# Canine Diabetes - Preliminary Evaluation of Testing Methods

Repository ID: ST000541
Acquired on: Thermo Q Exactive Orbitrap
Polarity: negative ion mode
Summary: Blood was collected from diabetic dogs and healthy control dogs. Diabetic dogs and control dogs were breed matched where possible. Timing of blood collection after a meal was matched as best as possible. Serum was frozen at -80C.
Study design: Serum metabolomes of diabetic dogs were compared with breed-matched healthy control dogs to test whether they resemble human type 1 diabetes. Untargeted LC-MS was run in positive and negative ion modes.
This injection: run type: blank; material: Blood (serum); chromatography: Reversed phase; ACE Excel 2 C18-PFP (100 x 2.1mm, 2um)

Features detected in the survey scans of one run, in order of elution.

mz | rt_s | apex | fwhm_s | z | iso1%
100.988 | 99 | 1.2e5 | 7 | - | -
88.899 | 100 | 8.4e4 | 2 | - | -
284.917 | 100 | 5.9e4 | 60 | - | -
156.963 | 100 | 3.7e4 | 38 | - | -
89.077 | 100 | 7.7e4 | 2 | - | -
92.928 | 102 | 6.0e4 | 14 | - | -
259.816 | 102 | 3.6e4 | 3 | - | -
89.075 | 104 | 1.0e5 | 2 | - | -
92.974 | 105 | 6.7e4 | 126 | - | -
184.970 | 105 | 3.4e4 | 5 | - | -
312.895 | 105 | 3.3e4 | 7 | - | -
88.899 | 106 | 5.9e4 | 3 | - | -
167.021 | 107 | 1.1e5 | 3 | - | -
87.045 | 107 | 1.0e5 | 4 | - | -
131.035 | 107 | 9.2e4 | 4 | - | -
196.023 | 107 | 8.1e4 | 3 | - | -
199.022 | 107 | 3.1e4 | 3 | - | -
92.007 | 107 | 2.3e5 | 6 | - | -
240.012 | 107 | 5.0e4 | 3 | - | -
91.026 | 107 | 3.8e4 | 14 | - | -
88.900 | 108 | 5.5e4 | 4 | - | -
100.988 | 110 | 1.2e5 | 9 | - | -
278.979 | 112 | 7.7e4 | 9 | - | -
286.934 | 112 | 7.5e4 | 5 | - | -
300.017 | 112 | 5.0e4 | 3 | - | -
144.978 | 112 | 4.4e4 | 8 | - | -
355.022 | 112 | 3.8e4 | 4 | - | -
318.946 | 112 | 3.6e4 | 2 | - | -
121.030 | 112 | 5.4e4 | 85 | - | -
526.954 | 112 | 3.1e4 | 3 | - | -
330.999 | 112 | 1.3e5 | 5 | - | -
340.954 | 112 | 1.2e5 | 4 | - | -
420.994 | 112 | 1.2e5 | 4 | - | -
430.950 | 112 | 4.5e4 | 2 | - | -
180.999 | 112 | 4.2e4 | 2 | - | -
227.900 | 112 | 3.2e4 | 2 | - | -
241.004 | 113 | 2.0e5 | 4 | - | -
134.036 | 113 | 1.5e5 | 4 | - | -
295.007 | 113 | 6.3e4 | 3 | - | -
222.040 | 113 | 5.5e4 | 4 | - | -
310.993 | 113 | 5.3e4 | 4 | - | -
239.008 | 113 | 5.1e4 | 4 | - | -
414.977 | 113 | 3.1e5 | 4 | - | -
223.036 | 113 | 2.0e5 | 4 | - | -
439.050 | 113 | 9.5e4 | 3 | - | -
523.029 | 113 | 8.0e4 | 3 | - | -
256.996 | 113 | 5.5e4 | 4 | - | -
529.046 | 113 | 5.2e4 | 3 | - | -
115.022 | 113 | 4.9e4 | 3 | - | -
120.002 | 113 | 3.1e4 | 2 | - | -
324.982 | 113 | 2.2e5 | 4 | - | -
254.999 | 113 | 1.9e5 | 4 | - | -
433.034 | 113 | 1.4e5 | 3 | - | -
287.009 | 113 | 1.3e5 | 4 | - | -
224.035 | 113 | 5.8e4 | 3 | - | -
416.065 | 113 | 5.2e4 | 3 | - | -
411.049 | 113 | 5.0e4 | 2 | - | -
111.009 | 113 | 4.9e4 | 3 | - | -
449.006 | 113 | 4.0e4 | 2 | - | -
308.014 | 113 | 3.9e4 | 3 | - | -
637.098 | 113 | 3.4e4 | 2 | - | -
89.042 | 113 | 1.4e5 | 4 | - | -
348.980 | 113 | 5.7e4 | 4 | - | -
455.016 | 113 | 5.5e4 | 3 | - | -
631.082 | 113 | 4.7e4 | 2 | - | -
270.963 | 113 | 4.4e4 | 4 | - | -
827.256 | 113 | 7.8e4 | 4 | - | -
337.011 | 113 | 6.9e4 | 4 | - | -
316.988 | 113 | 5.8e4 | 4 | - | -
330.952 | 113 | 5.2e4 | 4 | - | -
197.329 | 113 | 3.3e4 | 3 | - | -
225.031 | 114 | 1.7e5 | 4 | - | -
100.988 | 114 | 1.6e5 | 13 | - | -
296.964 | 114 | 8.9e4 | 4 | - | -
436.959 | 114 | 7.8e4 | 5 | - | -
162.988 | 114 | 4.0e4 | 9 | - | -
302.996 | 114 | 3.7e4 | 1 | - | -
118.992 | 114 | 3.6e4 | 75 | - | -
152.047 | 114 | 3.2e4 | 3 | - | -
258.968 | 114 | 5.3e4 | 4 | - | -
276.981 | 114 | 4.4e4 | 5 | - | -
180.881 | 114 | 3.5e4 | 6 | - | -
301.013 | 114 | 1.6e5 | 4 | - | -
328.991 | 114 | 1.4e5 | 5 | - | -
392.969 | 114 | 4.0e4 | 4 | - | -
92.007 | 114 | 2.2e5 | 5 | - | -
84.009 | 114 | 7.2e4 | 20 | - | -
112.004 | 115 | 3.5e4 | 12 | - | -
90.018 | 117 | 4.3e4 | 1 | - | -
89.075 | 117 | 4.8e4 | 5 | - | -
137.036 | 117 | 9.0e4 | 3 | - | -
183.041 | 117 | 5.7e4 | 3 | - | -
88.901 | 117 | 4.8e4 | 1 | - | -
139.051 | 117 | 3.5e4 | 2 | - | -
197.808 | 118 | 1.1e5 | 26 | - | -
255.822 | 118 | 6.2e4 | 6 | - | -
208.937 | 118 | 5.9e4 | 17 | - | -
88.965 | 118 | 2.4e5 | 11 | - | -
92.007 | 118 | 2.1e5 | 16 | - | -
257.819 | 118 | 6.0e4 | 13 | - | -
199.805 | 118 | 5.7e4 | 20 | - | -
90.980 | 118 | 3.6e4 | 18 | - | -
170.942 | 118 | 3.3e4 | 15 | - | -
173.045 | 119 | 9.5e4 | 4 | - | -
136.932 | 119 | 5.3e4 | 207 | - | -
118.942 | 120 | 3.2e4 | 11 | - | -
117.019 | 121 | 5.8e4 | 6 | - | -
153.032 | 121 | 5.6e4 | 11 | - | -
84.009 | 122 | 4.4e4 | 2 | - | -
94.971 | 122 | 3.2e4 | 3 | - | -
89.075 | 122 | 4.9e4 | 2 | - | -
203.983 | 123 | 3.4e4 | 25 | - | -
231.895 | 123 | 3.3e4 | 9 | - | -
136.910 | 123 | 3.1e4 | 19 | - | -
195.811 | 123 | 9.3e4 | 26 | - | -
156.895 | 123 | 3.3e4 | 3 | - | -
196.920 | 124 | 8.9e4 | 256 | - | -
92.928 | 124 | 4.9e4 | 52 | - | -
340.937 | 124 | 3.3e4 | 8 | - | -
186.965 | 124 | 2.0e5 | 314 | - | -
82.954 | 126 | 4.7e4 | 63 | - | -
88.965 | 126 | 2.5e5 | 19 | - | -
103.040 | 126 | 8.9e4 | 3 | - | -
89.010 | 126 | 2.5e5 | 22 | - | -
100.988 | 126 | 1.3e5 | 16 | - | -
84.009 | 126 | 5.7e4 | 53 | - | -
88.899 | 128 | 6.3e4 | 5 | - | -
89.075 | 128 | 9.4e4 | 2 | - | -
88.901 | 128 | 4.5e4 | 2 | - | -
254.884 | 128 | 3.2e4 | 13 | - | -
222.936 | 129 | 8.4e4 | 247 | - | -
91.026 | 131 | 3.2e4 | 30 | - | -
147.030 | 133 | 1.5e5 | 4 | 1 | 5
152.047 | 134 | 2.9e5 | 3 | - | -
103.040 | 134 | 7.4e4 | 7 | - | -
89.011 | 134 | 2.2e5 | 4 | - | -
120.029 | 136 | 7.7e4 | 3 | - | -
76.039 | 136 | 6.5e4 | 4 | - | -
189.020 | 136 | 8.7e4 | 3 | - | -
233.010 | 136 | 7.5e4 | 4 | - | -
88.899 | 138 | 5.3e4 | 5 | - | -
89.075 | 138 | 6.3e4 | 2 | - | -
263.939 | 140 | 3.1e4 | 16 | - | -
90.980 | 141 | 3.2e4 | 20 | - | -
100.988 | 141 | 1.3e5 | 9 | - | -
88.901 | 141 | 3.8e4 | 4 | - | -
88.965 | 144 | 2.4e5 | 10 | - | -
231.978 | 144 | 4.4e4 | 11 | - | -
92.007 | 144 | 2.0e5 | 5 | - | -
89.075 | 145 | 5.8e4 | 1 | - | -
180.881 | 145 | 3.1e4 | 10 | - | -
170.942 | 145 | 3.1e4 | 25 | - | -
88.901 | 148 | 4.5e4 | 5 | - | -
89.077 | 149 | 4.5e4 | 4 | - | -
92.007 | 150 | 2.0e5 | 7 | - | -
89.075 | 150 | 9.6e4 | 3 | - | -
88.899 | 150 | 6.8e4 | 5 | - | -
88.966 | 150 | 2.3e5 | 13 | - | -
100.988 | 151 | 1.2e5 | 5 | - | -
118.992 | 151 | 3.1e4 | 44 | - | -
94.925 | 151 | 3.1e4 | 8 | - | -
148.955 | 152 | 9.9e4 | 232 | - | -
164.836 | 153 | 7.4e4 | 12 | - | -
117.019 | 153 | 5.3e4 | 7 | - | -
160.842 | 154 | 2.7e5 | 11 | - | -
162.839 | 154 | 2.4e5 | 10 | - | -
170.833 | 154 | 3.3e4 | 6 | - | -
89.010 | 155 | 2.6e5 | 19 | - | -
92.007 | 155 | 2.1e5 | 6 | - | -
240.910 | 156 | 8.1e4 | 232 | - | -
89.075 | 156 | 1.1e5 | 3 | - | -
88.899 | 157 | 8.8e4 | 3 | - | -
88.901 | 157 | 6.2e4 | 2 | - | -
257.819 | 158 | 5.2e4 | 49 | - | -
88.965 | 158 | 2.6e5 | 11 | - | -
290.948 | 159 | 4.3e4 | 128 | - | -
197.808 | 159 | 8.1e4 | 38 | - | -
252.907 | 160 | 3.4e4 | 13 | - | -
255.822 | 160 | 5.5e4 | 11 | - | -
100.988 | 160 | 1.3e5 | 8 | - | -
92.007 | 161 | 2.1e5 | 6 | - | -
199.805 | 161 | 3.9e4 | 13 | - | -
195.811 | 161 | 6.0e4 | 35 | - | -
100.988 | 162 | 1.4e5 | 13 | - | -
89.010 | 167 | 2.6e5 | 49 | - | -
152.958 | 167 | 3.6e4 | 16 | - | -
92.007 | 170 | 2.1e5 | 5 | - | -
90.980 | 170 | 3.3e4 | 7 | - | -
88.965 | 172 | 2.5e5 | 16 | - | -
137.036 | 172 | 3.1e5 | 4 | 1 | 6
88.901 | 174 | 5.8e4 | 5 | - | -
89.077 | 174 | 5.2e4 | 2 | - | -
100.988 | 175 | 1.2e5 | 3 | - | -
198.936 | 176 | 1.5e5 | 406 | - | -
89.075 | 176 | 8.5e4 | 5 | - | -
92.007 | 177 | 2.0e5 | 12 | - | -
88.899 | 177 | 7.8e4 | 6 | - | -
161.046 | 178 | 5.5e4 | 4 | - | -
89.077 | 178 | 6.4e4 | 2 | - | -
100.988 | 178 | 1.4e5 | 9 | - | -
